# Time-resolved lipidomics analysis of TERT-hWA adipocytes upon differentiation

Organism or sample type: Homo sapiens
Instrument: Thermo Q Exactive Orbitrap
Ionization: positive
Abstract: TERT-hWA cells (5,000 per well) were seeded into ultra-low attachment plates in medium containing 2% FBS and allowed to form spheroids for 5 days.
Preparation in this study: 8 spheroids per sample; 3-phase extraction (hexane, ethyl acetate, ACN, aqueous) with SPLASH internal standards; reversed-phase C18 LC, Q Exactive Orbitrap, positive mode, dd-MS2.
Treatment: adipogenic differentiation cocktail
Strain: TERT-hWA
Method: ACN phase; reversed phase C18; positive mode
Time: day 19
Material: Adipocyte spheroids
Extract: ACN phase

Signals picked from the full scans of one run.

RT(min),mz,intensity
9.33,431.918,7.2e4
9.33,688.526,5.4e4
9.33,288.956,4.0e4
9.33,698.792,3.8e4
9.33,276.879,3.3e4
9.37,646.482,1.1e5
9.37,766.561,8.3e4
9.37,334.223,7.2e4
9.37,714.544,6.6e4
9.37,533.419,5.6e4
9.37,428.200,5.2e4
9.37,269.075,5.1e4
9.37,557.446,3.9e4
9.37,385.154,3.4e4
9.37,317.136,3.4e4
9.37,381.189,2.7e4
9.42,554.479,1.5e5
9.42,672.497,1.1e5
9.42,269.136,6.9e4
9.42,651.868,5.1e4
9.42,327.142,5.1e4
9.42,348.991,4.7e4
9.42,719.571,4.4e4
9.42,295.152,4.1e4
9.42,283.226,3.9e4
9.42,309.131,2.8e4
9.46,832.586,1.6e5
9.46,784.511,1.5e5
9.46,572.489,1.3e5
9.46,565.388,9.0e4
9.46,760.202,7.4e4
9.46,329.158,5.4e4
9.46,666.604,5.1e4
9.46,341.158,4.8e4
9.46,391.108,4.2e4
9.46,408.919,3.7e4
9.46,719.855,3.6e4
9.46,886.770,3.6e4
9.46,312.230,3.3e4
9.46,322.296,3.2e4
9.46,766.780,3.2e4
9.46,555.177,2.7e4
9.51,592.458,1.6e5
9.51,757.445,1.5e5
9.51,780.521,1.0e5
9.51,515.893,9.5e4
9.51,806.493,8.8e4
9.51,297.185,8.0e4
9.51,264.929,6.1e4
9.51,363.930,5.8e4
9.51,267.159,4.5e4
9.51,252.189,4.5e4
9.51,684.804,4.3e4
9.51,278.269,4.0e4
9.51,310.913,3.9e4
9.51,323.147,3.9e4
9.51,326.269,3.4e4
9.51,367.173,3.1e4
9.55,351.100,1.6e5
9.55,640.588,6.2e4
9.55,446.888,5.9e4
9.55,276.217,4.0e4
9.55,673.501,4.0e4
9.55,812.545,3.9e4
9.55,818.782,3.7e4
9.55,253.216,3.6e4
9.55,400.828,3.2e4
9.55,320.244,3.2e4
9.55,440.870,2.7e4
9.60,690.543,6.2e4
9.60,776.808,4.1e4
9.60,468.891,3.8e4
9.60,752.792,3.7e4
9.60,352.248,3.3e4
9.60,259.152,3.0e4
9.64,770.852,1.2e5
9.64,838.840,7.4e4
9.64,271.116,6.2e4
9.64,309.204,6.1e4
9.64,261.110,5.7e4
9.64,285.131,4.6e4
9.64,385.184,4.3e4
9.64,762.821,3.9e4
9.64,709.826,3.8e4
9.64,369.189,3.7e4
9.64,964.787,3.5e4
9.64,360.238,3.3e4
9.64,297.131,3.3e4
9.64,325.199,3.3e4
9.68,702.865,1.7e5
9.68,692.836,1.5e5
9.68,616.817,6.4e4
9.68,311.147,5.9e4
9.68,896.798,5.6e4
9.68,327.178,3.9e4
9.68,319.224,3.4e4
9.73,293.173,4.9e4
9.73,325.163,4.4e4
9.73,340.931,3.5e4
9.73,803.544,3.2e4
9.77,660.498,8.6e4
9.77,716.558,7.4e4
9.77,252.998,4.8e4
9.82,714.507,1.3e5
9.82,825.567,8.1e4
9.82,748.529,6.2e4
9.82,388.255,5.5e4
9.82,916.524,5.0e4
9.82,350.987,4.3e4
9.82,377.327,3.7e4
9.86,746.593,1.8e5
9.86,834.600,1.4e5
9.86,776.605,1.1e5
9.86,896.606,1.0e5
9.86,383.331,6.7e4
9.86,1162.457,5.5e4
9.86,379.252,4.1e4
9.91,793.545,1.7e5
9.91,856.516,1.5e5
9.91,1026.485,1.4e5
9.91,874.485,1.4e5
9.91,1094.471,1.2e5
9.91,729.558,1.0e5
9.91,1123.855,1.0e5
9.91,796.524,1.0e5
9.91,779.544,8.8e4
9.91,517.427,8.3e4
9.91,891.011,7.7e4
9.91,948.468,7.1e4
9.91,729.055,7.1e4
9.91,352.233,7.0e4
9.91,1016.457,6.2e4
9.91,861.531,4.0e4
9.95,880.483,1.5e5
9.95,838.495,1.4e5
9.95,823.025,1.3e5
9.95,852.503,1.1e5
9.95,1155.302,1.0e5
9.95,742.029,9.2e4
9.95,872.537,6.9e4
9.95,286.201,4.7e4
10.00,792.551,7.8e4
10.00,757.509,6.6e4
10.00,251.164,5.0e4
10.00,516.427,4.6e4
10.00,661.500,4.2e4
10.00,310.223,3.8e4
10.04,729.593,1.6e5
10.04,734.011,1.2e5
10.04,830.566,1.1e5
10.04,778.498,9.9e4
10.04,732.680,8.9e4
10.04,825.535,8.8e4
10.04,828.473,8.7e4
10.04,420.260,6.7e4
10.04,290.160,6.5e4
10.04,880.980,6.4e4
10.04,1074.410,6.1e4
10.04,276.217,4.3e4
10.04,253.216,3.9e4
10.09,938.432,1.4e5
10.09,549.488,1.4e5
10.09,1006.419,8.7e4
10.09,549.469,8.1e4
10.09,762.579,7.1e4
10.09,832.440,6.4e4
10.09,258.170,4.0e4
10.13,792.427,1.2e5
10.13,700.572,9.6e4
10.13,402.358,5.9e4
10.13,480.354,4.5e4
10.13,317.305,4.3e4
10.13,360.311,4.3e4
10.13,672.526,4.2e4
10.18,722.557,1.4e5
10.18,998.289,1.2e5
10.18,560.423,4.6e4
10.18,408.311,4.4e4
10.22,360.238,4.6e4
10.22,341.157,4.2e4
10.27,505.863,5.8e4
10.27,252.997,5.7e4
10.27,428.199,5.6e4
10.27,350.217,4.9e4
10.27,448.350,4.6e4
10.27,363.930,4.5e4
10.31,572.846,5.7e4
10.31,494.829,5.4e4
10.31,480.841,5.3e4
10.31,344.866,4.9e4
10.31,348.238,4.5e4
10.31,548.829,4.5e4
10.31,626.847,4.4e4
10.31,283.152,4.2e4
10.36,748.528,7.3e4
10.36,412.853,6.0e4
10.36,267.121,5.3e4
10.36,615.487,5.0e4
10.36,331.223,4.4e4
10.36,399.178,4.2e4
10.36,350.987,3.9e4
10.36,327.382,3.6e4
10.41,685.552,1.4e5
10.41,268.175,4.6e4
10.41,268.154,4.2e4
10.45,754.073,1.4e5
10.45,698.515,1.2e5
10.45,453.326,1.2e5
10.45,734.218,6.7e4
10.50,842.578,1.7e5
10.50,753.502,1.7e5
10.50,1047.549,1.7e5
10.50,736.607,1.6e5
10.50,810.088,1.5e5
10.50,901.543,1.4e5
10.50,1151.897,1.1e5
10.50,764.102,9.1e4
10.50,775.653,5.4e4
10.50,313.236,5.1e4
10.50,1185.890,4.6e4
10.50,562.542,4.5e4
10.50,854.733,4.3e4
10.54,775.094,1.5e5
10.54,490.426,1.2e5
10.54,873.568,1.2e5
10.54,969.531,1.0e5
10.54,895.548,9.6e4
10.54,764.560,9.1e4
10.54,859.563,8.9e4
10.54,877.576,8.4e4
10.54,1037.518,7.6e4
10.54,1115.534,7.3e4
10.54,739.228,7.0e4
10.54,322.223,6.6e4
10.54,727.570,5.4e4
10.54,478.179,5.2e4
10.54,705.238,4.0e4
10.59,513.371,1.7e5
10.59,753.725,1.5e5
10.59,492.442,1.1e5
10.59,531.441,6.9e4
10.59,686.556,6.8e4
10.59,462.147,6.8e4
10.59,316.212,6.0e4
10.59,293.173,5.7e4
10.59,541.452,4.7e4
10.59,380.280,4.4e4
10.59,310.223,4.4e4
10.64,720.554,1.5e5
10.64,739.548,8.1e4
10.64,553.423,7.9e4
10.68,744.494,1.8e5
10.68,710.561,1.2e5
10.68,717.592,1.1e5
10.68,393.289,9.5e4
10.68,769.558,7.2e4
10.68,348.990,5.0e4
10.68,452.337,4.4e4
10.73,603.440,1.6e5
10.73,774.254,1.5e5
10.73,610.541,1.3e5
10.73,576.500,5.5e4
10.77,556.494,1.7e5
10.77,854.450,1.4e5
10.77,452.278,8.1e4
10.77,767.627,6.1e4
10.82,792.606,1.8e5
10.82,745.496,1.5e5
10.82,753.424,1.5e5
10.82,777.569,1.1e5
10.82,824.524,1.0e5
10.82,776.435,8.0e4
10.86,708.577,1.9e5
10.86,1075.714,1.7e5
10.86,796.527,9.8e4
10.86,794.607,6.6e4
10.91,270.316,6.2e4
10.91,557.446,4.7e4
10.91,259.152,4.1e4
10.95,585.450,1.3e5
10.95,608.526,1.2e5
10.95,580.495,7.6e4
10.95,489.395,6.9e4
10.95,769.594,5.1e4
10.95,553.198,4.5e4
10.95,274.882,4.4e4
10.95,478.179,4.3e4
11.00,668.620,5.7e4
11.00,731.579,5.5e4
11.00,385.184,4.1e4
11.04,740.558,1.0e5
11.04,616.817,5.3e4
11.04,896.798,4.6e4
11.09,694.835,5.8e4
11.09,651.868,5.3e4
11.09,513.372,4.1e4
11.09,684.805,3.7e4
11.14,573.851,5.7e4
11.14,640.834,4.9e4
11.14,360.311,4.4e4
11.14,750.796,4.3e4
11.14,295.152,4.2e4
11.18,576.556,5.2e4
11.18,327.382,4.3e4
11.18,269.075,4.3e4
11.18,641.837,4.1e4
11.18,271.033,3.5e4
11.22,268.155,4.7e4
11.22,332.916,4.3e4
11.22,342.301,3.4e4
11.27,560.472,1.2e5
11.27,768.590,1.0e5
11.27,323.147,4.9e4
11.27,480.354,4.7e4
11.27,798.598,4.6e4
11.32,771.575,1.3e5
11.32,730.576,1.1e5
11.32,1054.518,7.8e4
11.32,518.515,7.1e4
11.32,304.212,4.8e4
11.32,271.153,4.0e4
11.36,766.536,1.6e5
11.36,840.526,1.6e5
11.36,624.520,1.0e5
11.36,629.477,9.0e4
11.36,908.515,6.7e4
11.36,788.519,6.1e4
11.36,389.346,5.5e4
11.36,823.525,4.5e4
11.40,986.530,1.3e5
11.40,760.494,1.2e5
11.40,779.081,1.1e5
11.40,867.547,9.1e4
11.40,876.570,8.6e4
11.40,760.699,6.2e4
11.40,796.079,5.4e4
11.40,603.460,4.3e4
11.40,276.217,4.2e4
11.40,258.170,4.0e4
11.40,283.191,3.6e4
11.45,772.535,1.2e5
11.45,832.584,1.1e5
11.45,820.462,6.6e4
11.45,1034.455,6.4e4
11.45,858.600,6.0e4
11.45,299.259,5.3e4
11.45,350.218,5.3e4
11.45,286.275,3.8e4
11.49,898.478,1.4e5
11.49,824.536,9.2e4
11.49,966.467,8.4e4
11.49,615.488,5.4e4
11.49,320.244,4.3e4
11.49,452.338,4.0e4
11.54,812.519,1.3e5
11.54,794.570,8.4e4
11.54,462.147,7.5e4
11.54,692.522,6.9e4
11.54,284.186,4.2e4
11.54,302.233,3.9e4
11.58,420.260,4.8e4
11.58,408.311,4.5e4
11.58,431.238,3.7e4
11.63,290.196,6.7e4
11.63,286.202,4.7e4
11.63,265.180,4.0e4
11.63,455.314,3.8e4
11.63,297.131,3.6e4
11.63,343.173,3.6e4
11.67,738.625,8.7e4
11.67,513.372,4.6e4
11.67,336.239,4.1e4
11.67,360.311,3.9e4
11.67,325.200,3.7e4
11.72,752.561,1.5e5
11.72,415.186,4.4e4
11.72,406.245,3.2e4
11.80,316.176,3.6e4
11.80,400.234,3.5e4
11.85,426.842,7.9e4
11.85,373.140,5.0e4
11.85,301.901,4.0e4
11.89,596.610,8.9e4
11.89,748.586,6.3e4
11.89,312.253,4.3e4
11.94,610.626,1.8e5
11.94,1096.048,1.8e5
11.94,436.871,1.2e5
11.94,949.795,7.8e4
11.94,300.254,4.3e4
11.94,389.347,4.2e4
11.98,290.867,8.2e4
11.98,532.532,8.2e4
11.98,318.228,5.7e4
11.98,468.891,4.6e4
11.98,752.792,4.4e4
12.03,712.236,1.7e5
12.03,800.617,5.7e4
12.03,257.100,4.2e4
12.03,343.174,4.0e4
